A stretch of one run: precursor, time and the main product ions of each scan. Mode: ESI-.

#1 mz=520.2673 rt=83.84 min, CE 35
152.9192 Th, 12
433.2728 Th, 44
434.2944 Th, 100

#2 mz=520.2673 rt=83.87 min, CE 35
152.8734 Th, 8
433.2666 Th, 100

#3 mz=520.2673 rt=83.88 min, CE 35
152.9670 Th, 10
433.3358 Th, 27
434.3199 Th, 100

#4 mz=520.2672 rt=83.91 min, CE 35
152.9189 Th, 7
433.2676 Th, 100

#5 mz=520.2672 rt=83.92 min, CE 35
152.9368 Th, 10
433.2954 Th, 32
434.2664 Th, 100

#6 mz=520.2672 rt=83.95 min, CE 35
152.9859 Th, 7
433.2888 Th, 100

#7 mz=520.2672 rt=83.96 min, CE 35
152.9903 Th, 9
433.3112 Th, 42
434.3218 Th, 100

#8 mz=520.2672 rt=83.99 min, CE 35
153.0135 Th, 9
433.3079 Th, 100

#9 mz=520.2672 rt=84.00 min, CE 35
152.9469 Th, 7
433.3135 Th, 31
434.3110 Th, 100

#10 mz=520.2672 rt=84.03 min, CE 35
152.9185 Th, 6
433.2787 Th, 100

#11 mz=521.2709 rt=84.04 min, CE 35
152.9808 Th, 10
433.3245 Th, 35
434.3641 Th, 100

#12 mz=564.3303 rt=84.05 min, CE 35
269.1014 Th, 5
270.2404 Th, 5
504.4190 Th, 100

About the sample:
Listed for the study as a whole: Petroselinum crispum, blank sample
Instrument: LTQ-FT (Thermo Fisher Scientific)
Sample: organism: Petroselinum crispum; tissue: root; treatment: cultivation shelf grown
Project: LC-MS analysis of parsley
